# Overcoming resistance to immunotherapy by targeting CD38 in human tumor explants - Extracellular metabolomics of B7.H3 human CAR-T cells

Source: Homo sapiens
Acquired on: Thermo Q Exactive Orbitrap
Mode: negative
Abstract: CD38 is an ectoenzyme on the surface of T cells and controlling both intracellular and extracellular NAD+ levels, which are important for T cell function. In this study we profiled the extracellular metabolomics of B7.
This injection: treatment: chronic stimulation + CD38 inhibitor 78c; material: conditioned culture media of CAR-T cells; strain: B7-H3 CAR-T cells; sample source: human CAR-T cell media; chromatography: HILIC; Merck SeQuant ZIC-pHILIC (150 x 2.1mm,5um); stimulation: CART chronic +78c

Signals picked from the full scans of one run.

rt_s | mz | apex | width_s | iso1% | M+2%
632 | 355.052 | 1.8e5 | 21 | - | -
632 | 371.046 | 1.7e5 | 26 | - | -
632 | 208.046 | 1.7e5 | 15 | - | -
632 | 235.026 | 1.6e5 | 8 | - | -
632 | 173.026 | 1.5e5 | 16 | - | -
633 | 151.984 | 1.3e6 | 10 | - | -
633 | 501.021 | 1.0e6 | 7 | 14 | 19
633 | 453.025 | 9.8e5 | 9 | 14 | -
633 | 425.002 | 5.2e5 | 15 | 23 | -
633 | 130.998 | 4.9e5 | 21 | - | -
633 | 471.035 | 4.8e5 | 8 | - | -
633 | 387.053 | 4.6e5 | 8 | - | -
633 | 240.015 | 4.3e5 | 13 | - | -
633 | 431.043 | 4.0e5 | 9 | - | -
633 | 342.990 | 4.0e5 | 10 | - | -
633 | 276.972 | 3.9e5 | 10 | - | -
633 | 523.005 | 3.4e5 | 8 | - | -
633 | 413.032 | 2.8e5 | 6 | - | -
633 | 373.971 | 2.4e5 | 21 | - | -
633 | 369.043 | 2.4e5 | 7 | - | -
633 | 341.072 | 2.4e5 | 20 | - | -
633 | 502.979 | 2.2e5 | 10 | - | -
633 | 294.082 | 2.0e5 | 12 | - | -
633 | 413.006 | 1.9e5 | 6 | - | -
633 | 278.996 | 1.9e5 | 9 | - | -
633 | 420.967 | 1.7e5 | 7 | - | -
633 | 258.061 | 1.5e5 | 15 | - | -
633 | 243.007 | 1.5e5 | 9 | - | -
634 | 247.030 | 1.3e6 | 10 | - | -
634 | 193.023 | 7.3e5 | 22 | - | -
634 | 293.996 | 4.6e5 | 17 | - | -
634 | 443.013 | 3.3e5 | 12 | - | -
634 | 147.023 | 2.2e5 | 17 | - | -
634 | 233.077 | 1.7e5 | 10 | - | -
634 | 249.025 | 1.7e5 | 28 | - | -
635 | 78.958 | 6.4e5 | 7 | - | -
635 | 380.957 | 2.6e5 | 5 | - | -
635 | 629.697 | 2.0e5 | 17 | - | -
635 | 117.997 | 1.9e5 | 10 | - | -
635 | 250.946 | 1.8e5 | 10 | - | -
